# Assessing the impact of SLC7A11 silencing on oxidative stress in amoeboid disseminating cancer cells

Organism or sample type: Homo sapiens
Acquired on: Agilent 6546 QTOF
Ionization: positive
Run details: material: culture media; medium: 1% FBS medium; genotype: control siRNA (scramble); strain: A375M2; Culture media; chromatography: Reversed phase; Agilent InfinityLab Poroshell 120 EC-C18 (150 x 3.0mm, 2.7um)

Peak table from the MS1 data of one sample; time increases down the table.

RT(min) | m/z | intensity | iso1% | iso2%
9.28 | 202.105 | 6.5e3 | - | -
9.30 | 438.094 | 1.2e4 | 25 | -
9.30 | 261.067 | 6.8e3 | - | -
9.30 | 130.064 | 6.8e3 | - | -
9.31 | 353.067 | 1.7e4 | - | -
9.31 | 311.089 | 1.3e4 | - | -
9.31 | 538.976 | 1.1e4 | - | -
9.31 | 401.937 | 1.1e4 | - | -
9.31 | 506.072 | 1.1e4 | - | -
9.31 | 144.039 | 6.6e3 | - | -
9.33 | 379.954 | 4.2e4 | - | -
9.33 | 347.050 | 2.2e4 | 16 | 20
9.33 | 779.940 | 2.2e4 | 92 | -
9.33 | 331.072 | 1.5e4 | - | -
9.33 | 309.103 | 1.1e4 | - | -
9.33 | 520.294 | 8.1e3 | 109 | -
9.33 | 523.002 | 7.9e3 | - | -
9.33 | 512.089 | 6.8e3 | - | -
9.35 | 659.158 | 1.6e4 | 20 | -
9.35 | 665.173 | 8.8e3 | - | -
9.35 | 372.173 | 7.3e3 | - | -
9.36 | 434.124 | 1.2e4 | - | -
9.36 | 214.926 | 1.1e4 | - | -
9.36 | 497.188 | 7.1e3 | - | -
9.36 | 660.345 | 6.5e3 | - | -
9.38 | 316.209 | 2.3e4 | 23 | -
9.38 | 114.090 | 2.2e4 | - | -
9.38 | 102.925 | 2.0e4 | - | -
9.38 | 501.312 | 8.8e3 | 75 | -
9.38 | 246.933 | 8.0e3 | - | -
9.38 | 140.949 | 7.2e3 | - | -
9.38 | 117.930 | 7.0e3 | - | -
9.38 | 642.191 | 6.5e3 | - | -
9.40 | 330.082 | 2.3e4 | 25 | -
9.40 | 620.209 | 1.2e4 | - | -
9.40 | 835.118 | 1.2e4 | - | -
9.40 | 712.209 | 9.2e3 | - | -
9.40 | 367.122 | 7.8e3 | - | -
9.40 | 298.868 | 7.8e3 | - | -
9.40 | 239.965 | 7.0e3 | - | -
9.41 | 187.095 | 4.7e4 | - | -
9.41 | 690.227 | 3.5e4 | 31 | 12
9.41 | 243.086 | 2.2e4 | - | -
9.41 | 521.035 | 2.1e4 | - | -
9.41 | 406.168 | 2.0e4 | - | -
9.41 | 351.090 | 1.7e4 | - | -
9.41 | 345.073 | 1.2e4 | - | -
9.41 | 425.211 | 9.8e3 | - | -
9.41 | 407.262 | 7.6e3 | - | -
9.43 | 501.174 | 3.7e4 | 27 | -
9.43 | 635.227 | 3.1e4 | 36 | -
9.43 | 523.154 | 2.8e4 | 27 | -
9.43 | 322.134 | 2.0e4 | - | -
9.43 | 369.110 | 1.8e4 | - | -
9.43 | 506.290 | 1.8e4 | - | -
9.43 | 341.112 | 1.4e4 | - | -
9.43 | 345.080 | 1.1e4 | - | -
9.43 | 454.126 | 9.0e3 | - | -
9.43 | 797.074 | 7.3e3 | - | -
9.45 | 119.048 | 4.0e4 | 15 | -
9.45 | 311.155 | 1.7e4 | - | -
9.45 | 605.149 | 1.7e4 | - | -
9.45 | 108.055 | 1.7e4 | - | -
9.45 | 615.193 | 1.6e4 | - | -
9.45 | 118.064 | 1.4e4 | - | -
9.45 | 759.121 | 1.3e4 | - | -
9.45 | 857.936 | 1.2e4 | - | -
9.45 | 951.056 | 1.1e4 | - | -
9.45 | 905.250 | 1.1e4 | - | -
9.45 | 937.321 | 1.1e4 | - | -
9.45 | 407.185 | 1.0e4 | - | -
9.45 | 675.413 | 9.7e3 | - | -
9.45 | 118.040 | 9.1e3 | - | -
9.45 | 484.309 | 8.8e3 | - | -
9.45 | 133.051 | 8.4e3 | - | -
9.45 | 857.690 | 7.7e3 | 139 | -
9.45 | 820.829 | 7.6e3 | - | -
9.45 | 326.114 | 7.1e3 | - | -
9.45 | 117.056 | 6.5e3 | - | -
9.46 | 251.100 | 3.2e4 | 13 | -
9.46 | 120.043 | 3.1e4 | - | -
9.46 | 147.043 | 2.5e4 | - | -
9.46 | 289.173 | 2.2e4 | - | -
9.46 | 243.168 | 2.1e4 | - | -
9.46 | 105.043 | 1.6e4 | - | -
9.46 | 106.064 | 1.5e4 | - | -
9.46 | 146.059 | 1.5e4 | - | -
9.46 | 996.315 | 1.4e4 | - | -
9.46 | 1297.325 | 1.2e4 | 50 | 34
9.46 | 279.131 | 1.2e4 | - | -
9.46 | 121.064 | 1.1e4 | - | -
9.46 | 162.090 | 1.1e4 | - | -
9.46 | 1181.390 | 8.4e3 | - | -
9.46 | 292.079 | 6.6e3 | - | -
9.46 | 722.652 | 6.4e3 | - | -
9.46 | 283.072 | 6.2e3 | - | -
9.48 | 372.119 | 4.2e4 | - | -
9.48 | 561.495 | 1.2e4 | - | -
9.48 | 130.158 | 8.1e3 | - | -
9.48 | 798.060 | 7.6e3 | - | -
9.48 | 561.522 | 7.6e3 | - | -
9.48 | 145.064 | 6.8e3 | - | -
9.50 | 696.532 | 1.0e4 | - | -
9.50 | 957.274 | 8.3e3 | - | -
9.50 | 561.728 | 6.9e3 | - | -
9.50 | 797.892 | 6.6e3 | - | -
9.51 | 143.080 | 2.8e4 | - | -
9.51 | 987.252 | 1.2e4 | 92 | -
9.51 | 155.080 | 1.2e4 | - | -
9.51 | 562.468 | 1.0e4 | - | -
9.51 | 179.116 | 8.5e3 | - | -
9.51 | 789.999 | 7.7e3 | - | -
9.51 | 113.070 | 7.5e3 | - | -
9.51 | 144.100 | 7.0e3 | - | -
9.53 | 155.116 | 4.0e4 | 13 | -
9.53 | 169.132 | 3.4e4 | 13 | -
9.53 | 987.753 | 2.6e4 | - | -
9.53 | 987.502 | 2.3e4 | 71 | -
9.53 | 124.075 | 1.8e4 | - | -
9.53 | 790.405 | 1.6e4 | - | -
9.53 | 141.065 | 1.4e4 | - | -
9.53 | 790.604 | 1.2e4 | - | -
9.53 | 790.199 | 1.2e4 | - | -
9.53 | 101.070 | 9.0e3 | - | -
9.53 | 794.800 | 8.7e3 | - | -
9.53 | 795.003 | 7.0e3 | - | -
9.53 | 1316.670 | 6.2e3 | - | -
9.55 | 215.137 | 1.1e4 | - | -
9.55 | 419.129 | 9.0e3 | - | -
9.55 | 790.811 | 7.5e3 | - | -
9.56 | 169.096 | 2.0e4 | - | -
9.56 | 247.109 | 1.3e4 | - | -
9.56 | 108.043 | 9.9e3 | - | -
9.56 | 199.106 | 9.8e3 | - | -
9.56 | 176.072 | 6.7e3 | - | -
9.56 | 1685.539 | 6.5e3 | - | -
9.56 | 1682.041 | 6.2e3 | 76 | -
9.58 | 227.100 | 3.2e4 | - | -
9.58 | 202.051 | 2.5e4 | - | -
9.58 | 110.059 | 1.8e4 | - | -
9.58 | 139.085 | 1.4e4 | - | -
9.58 | 159.029 | 1.2e4 | - | -
9.58 | 182.108 | 1.0e4 | - | -
9.58 | 295.072 | 8.1e3 | - | -
9.58 | 153.065 | 7.7e3 | - | -
9.58 | 199.069 | 6.8e3 | - | -
9.60 | 128.069 | 4.4e4 | 8 | -
9.60 | 362.238 | 2.8e4 | 19 | -
9.60 | 186.057 | 1.5e4 | - | -
9.60 | 142.031 | 1.3e4 | - | -
9.60 | 562.046 | 9.2e3 | 51 | -
9.60 | 212.046 | 8.5e3 | - | -
9.60 | 561.655 | 6.8e3 | - | -
9.60 | 561.839 | 6.6e3 | 51 | -
9.61 | 358.104 | 3.0e4 | - | -
9.61 | 130.049 | 1.7e4 | - | -
9.61 | 184.041 | 1.2e4 | - | -
9.61 | 1118.359 | 9.6e3 | 58 | -
9.61 | 160.021 | 9.5e3 | - | -
9.61 | 372.107 | 7.0e3 | - | -
9.61 | 561.755 | 6.8e3 | - | -
9.61 | 974.911 | 6.5e3 | - | -
9.61 | 561.829 | 6.5e3 | - | -
9.61 | 561.664 | 6.4e3 | 155 | -
9.63 | 113.004 | 3.5e4 | - | -
9.63 | 564.236 | 1.4e4 | 30 | -
9.63 | 422.137 | 1.3e4 | - | -
9.63 | 343.097 | 1.3e4 | - | -
9.63 | 974.501 | 1.2e4 | - | -
9.63 | 611.480 | 1.2e4 | - | -
9.63 | 255.106 | 1.2e4 | - | -
9.63 | 550.846 | 1.2e4 | 62 | -
9.63 | 561.638 | 9.7e3 | 110 | -
9.63 | 991.255 | 9.3e3 | - | -
9.63 | 184.062 | 9.0e3 | - | -
9.63 | 793.207 | 8.9e3 | - | -
9.63 | 561.900 | 8.8e3 | 42 | -
9.63 | 991.008 | 7.7e3 | 89 | -
9.63 | 561.811 | 7.6e3 | - | -
9.63 | 561.738 | 7.5e3 | 138 | -
9.63 | 561.612 | 7.4e3 | 99 | -
9.63 | 669.484 | 7.4e3 | - | -
9.63 | 561.784 | 7.3e3 | - | -
9.63 | 561.674 | 7.2e3 | 138 | -
9.63 | 561.697 | 7.0e3 | 146 | -
9.63 | 383.089 | 6.1e3 | - | -
9.65 | 1142.344 | 3.5e4 | - | -
9.65 | 243.168 | 2.2e4 | 16 | -
9.65 | 306.096 | 1.9e4 | - | -
9.65 | 156.064 | 1.8e4 | - | -
9.65 | 464.170 | 1.6e4 | - | -
9.65 | 289.173 | 1.6e4 | - | -
9.65 | 289.086 | 1.4e4 | - | -
9.65 | 239.083 | 1.3e4 | - | -
9.65 | 974.704 | 1.3e4 | - | -
9.65 | 812.253 | 1.3e4 | - | -
9.65 | 812.086 | 1.1e4 | 113 | -
9.65 | 561.582 | 1.1e4 | 87 | -
9.65 | 561.524 | 1.0e4 | 73 | -
9.65 | 561.554 | 1.0e4 | 62 | -
9.65 | 696.650 | 9.4e3 | - | -
9.65 | 974.897 | 9.3e3 | - | -
9.65 | 812.589 | 8.6e3 | - | -
9.65 | 696.362 | 8.4e3 | - | -
9.65 | 974.298 | 8.4e3 | - | -
9.65 | 696.506 | 8.3e3 | - | -
9.65 | 561.910 | 7.8e3 | 47 | -
9.65 | 561.877 | 7.4e3 | - | -
9.65 | 975.101 | 7.1e3 | - | -
9.65 | 561.818 | 7.1e3 | - | -
9.65 | 136.038 | 7.1e3 | - | -
9.65 | 561.846 | 6.4e3 | 51 | -
9.66 | 584.297 | 3.8e4 | - | -
9.66 | 561.465 | 1.7e4 | 55 | -
9.66 | 413.099 | 1.5e4 | - | -
9.66 | 266.136 | 1.3e4 | - | -
9.66 | 451.211 | 1.2e4 | - | -
9.66 | 313.083 | 1.1e4 | - | -
9.66 | 441.094 | 9.9e3 | - | -
9.66 | 723.234 | 9.3e3 | - | -
9.66 | 561.994 | 8.4e3 | - | -
9.66 | 997.318 | 6.9e3 | - | -
9.68 | 1335.272 | 2.7e4 | 53 | 28
9.68 | 580.162 | 2.2e4 | 42 | -
9.68 | 593.175 | 1.4e4 | 30 | -
9.68 | 1150.577 | 1.3e4 | 95 | -
9.68 | 761.108 | 1.1e4 | - | -
9.68 | 598.137 | 9.4e3 | - | -
9.68 | 292.081 | 7.2e3 | - | -
9.68 | 170.116 | 6.7e3 | - | -
9.70 | 300.069 | 4.4e4 | 29 | -
9.70 | 920.665 | 3.9e4 | - | -
9.70 | 920.866 | 3.3e4 | - | -
9.70 | 921.067 | 2.3e4 | - | -
9.70 | 767.223 | 2.3e4 | 100 | -
9.70 | 216.121 | 1.8e4 | - | -
9.70 | 571.340 | 1.8e4 | 33 | -
9.70 | 921.266 | 1.5e4 | - | -
9.70 | 1150.327 | 1.4e4 | 96 | -
9.70 | 311.064 | 1.3e4 | - | -
9.70 | 1319.305 | 1.1e4 | 63 | 44
9.70 | 1165.323 | 1.1e4 | 45 | -
9.70 | 583.451 | 1.1e4 | - | -
9.70 | 277.067 | 1.0e4 | - | -
9.70 | 329.147 | 9.9e3 | - | -
9.70 | 920.258 | 9.4e3 | - | -
9.70 | 1150.343 | 8.8e3 | - | -
9.70 | 660.905 | 8.7e3 | - | -
9.70 | 851.049 | 7.9e3 | - | -
9.70 | 197.988 | 6.8e3 | - | -
9.70 | 1063.057 | 6.3e3 | - | -
9.71 | 593.322 | 3.6e4 | 32 | -
9.71 | 767.390 | 2.8e4 | 86 | -
9.71 | 136.074 | 2.7e4 | - | -
9.71 | 311.155 | 2.7e4 | 15 | -
9.71 | 732.445 | 2.6e4 | 49 | -
9.71 | 920.466 | 2.4e4 | - | -
9.71 | 605.351 | 2.2e4 | 59 | -
9.71 | 771.050 | 1.8e4 | 99 | -
9.71 | 770.886 | 1.7e4 | 128 | -
9.71 | 522.310 | 1.6e4 | - | -
9.71 | 1187.716 | 1.5e4 | 70 | -
9.71 | 925.058 | 1.4e4 | - | -
9.71 | 120.080 | 1.4e4 | - | -
9.71 | 850.652 | 1.3e4 | - | -
9.71 | 230.046 | 1.3e4 | - | -
9.71 | 850.452 | 1.2e4 | - | -
9.71 | 456.278 | 1.2e4 | - | -
9.71 | 159.111 | 1.2e4 | - | -
9.71 | 247.072 | 1.2e4 | - | -
9.71 | 924.862 | 1.2e4 | - | -
9.71 | 767.054 | 1.1e4 | - | -
9.71 | 850.852 | 1.1e4 | - | -
9.71 | 657.908 | 1.1e4 | - | -
9.71 | 341.074 | 1.0e4 | - | -
9.71 | 925.260 | 1.0e4 | - | -
9.71 | 658.050 | 1.0e4 | - | -
9.71 | 357.210 | 9.9e3 | - | -
9.71 | 661.190 | 8.6e3 | - | -
9.71 | 709.045 | 8.4e3 | - | -
9.71 | 235.087 | 8.3e3 | - | -
9.71 | 925.467 | 8.0e3 | - | -
9.71 | 425.210 | 8.0e3 | - | -
9.71 | 215.035 | 7.2e3 | - | -
9.71 | 924.660 | 7.1e3 | - | -
9.73 | 225.098 | 4.9e4 | - | -
9.73 | 174.184 | 2.3e4 | - | -
9.73 | 253.116 | 2.3e4 | - | -
9.73 | 187.095 | 2.3e4 | - | -
9.73 | 498.153 | 2.0e4 | - | -
9.73 | 528.196 | 1.5e4 | 33 | -
9.73 | 392.124 | 1.2e4 | - | -
9.73 | 353.153 | 1.1e4 | - | -
9.73 | 341.165 | 1.0e4 | - | -
9.73 | 709.210 | 1.0e4 | - | -
9.73 | 223.069 | 8.9e3 | - | -
9.73 | 476.302 | 8.8e3 | - | -
9.73 | 550.178 | 8.5e3 | - | -
9.73 | 350.118 | 8.3e3 | - | -
9.73 | 255.077 | 7.9e3 | - | -
9.73 | 319.044 | 7.8e3 | - | -
9.73 | 438.137 | 7.1e3 | - | -
9.73 | 431.142 | 7.0e3 | - | -
9.73 | 627.194 | 6.3e3 | - | -
9.73 | 416.119 | 6.2e3 | - | -
9.73 | 774.883 | 6.2e3 | - | -
9.75 | 329.108 | 1.8e4 | 27 | -
9.75 | 323.034 | 1.2e4 | - | -
9.75 | 746.199 | 1.2e4 | - | -
9.75 | 277.559 | 9.6e3 | - | -
9.75 | 337.082 | 9.5e3 | - | -
9.75 | 802.412 | 9.1e3 | - | -
9.75 | 565.156 | 8.4e3 | - | -
9.75 | 935.082 | 7.0e3 | - | -
9.75 | 957.065 | 6.6e3 | - | -
9.76 | 240.121 | 2.9e4 | - | -
9.76 | 464.170 | 2.7e4 | - | -
9.76 | 706.208 | 2.2e4 | 31 | -
9.76 | 235.072 | 1.1e4 | - | -
9.76 | 213.071 | 1.0e4 | - | -
9.76 | 802.216 | 9.0e3 | - | -
9.76 | 194.116 | 7.5e3 | - | -
9.76 | 701.359 | 7.2e3 | - | -
9.76 | 542.173 | 7.0e3 | - | -
9.76 | 802.420 | 6.9e3 | - | -
9.76 | 801.409 | 6.4e3 | - | -
9.78 | 621.210 | 1.9e4 | 28 | -
9.78 | 570.323 | 1.3e4 | - | -
9.78 | 446.159 | 1.3e4 | - | -
9.78 | 299.077 | 1.0e4 | - | -
9.78 | 667.194 | 9.0e3 | - | -
9.78 | 249.155 | 7.8e3 | - | -
9.80 | 283.072 | 2.4e4 | 20 | -
9.80 | 212.087 | 2.2e4 | - | -
9.80 | 169.074 | 1.6e4 | - | -
9.80 | 316.976 | 1.2e4 | - | -
9.80 | 322.993 | 9.8e3 | - | -
9.80 | 882.847 | 8.5e3 | - | -
9.80 | 663.192 | 8.2e3 | - | -
9.80 | 539.110 | 6.2e3 | - | -
9.81 | 528.273 | 2.4e4 | 23 | -
9.81 | 458.120 | 1.5e4 | - | -
9.81 | 619.409 | 1.3e4 | 41 | -
9.81 | 180.928 | 1.3e4 | - | -
9.81 | 882.651 | 9.5e3 | - | -
9.81 | 140.949 | 7.5e3 | - | -
9.81 | 707.213 | 6.8e3 | - | -
9.81 | 883.054 | 6.6e3 | - | -
9.81 | 735.709 | 6.3e3 | 89 | -
9.83 | 882.856 | 8.3e3 | - | -
9.83 | 246.932 | 8.1e3 | - | -
9.83 | 735.877 | 7.9e3 | - | -
9.83 | 889.460 | 7.5e3 | 129 | -
9.85 | 686.175 | 3.7e4 | 34 | 15
9.85 | 180.062 | 2.5e4 | - | -
9.85 | 209.127 | 1.8e4 | - | -
9.85 | 215.124 | 1.3e4 | - | -
9.85 | 351.574 | 1.2e4 | 39 | -
9.85 | 723.236 | 1.1e4 | - | -
9.85 | 117.930 | 8.8e3 | - | -
9.85 | 298.868 | 8.6e3 | - | -
9.85 | 535.151 | 7.6e3 | - | -
9.86 | 158.959 | 5.0e4 | - | -
9.86 | 176.969 | 2.3e4 | - | -
9.86 | 102.924 | 2.1e4 | - | -
9.86 | 495.236 | 1.3e4 | - | -
9.86 | 425.272 | 1.2e4 | - | -
9.86 | 775.406 | 1.1e4 | - | -
9.86 | 678.481 | 9.9e3 | - | -
9.86 | 196.915 | 9.6e3 | - | -
9.86 | 775.263 | 9.2e3 | - | -
9.86 | 678.228 | 8.0e3 | 62 | -
9.86 | 904.137 | 7.9e3 | 66 | -
9.86 | 678.607 | 7.6e3 | - | -
9.86 | 702.140 | 7.3e3 | - | -
9.86 | 602.810 | 7.1e3 | - | -
9.86 | 818.736 | 6.2e3 | - | -
9.86 | 775.550 | 6.2e3 | - | -
9.88 | 236.898 | 2.5e4 | - | -
9.88 | 198.939 | 1.5e4 | - | -
9.88 | 239.123 | 1.4e4 | - | -
9.88 | 428.825 | 1.3e4 | - | -
9.88 | 300.213 | 1.2e4 | - | -
9.88 | 778.402 | 9.1e3 | - | -
9.88 | 678.354 | 8.8e3 | - | -
9.88 | 343.127 | 7.5e3 | - | -
9.88 | 434.841 | 6.3e3 | - | -
9.90 | 413.247 | 4.6e4 | 26 | -
9.90 | 116.940 | 1.9e4 | - | -
9.90 | 740.811 | 9.1e3 | - | -
9.90 | 740.666 | 8.6e3 | - | -
9.90 | 863.945 | 7.3e3 | 89 | -
9.90 | 867.766 | 6.5e3 | - | -
9.91 | 646.183 | 3.9e4 | 27 | 14
9.91 | 520.328 | 1.0e4 | - | -
9.91 | 740.523 | 8.7e3 | - | -
9.91 | 694.988 | 7.8e3 | 107 | -
9.91 | 740.953 | 7.4e3 | - | -
9.91 | 864.269 | 7.0e3 | - | -
9.91 | 810.431 | 6.4e3 | 55 | -
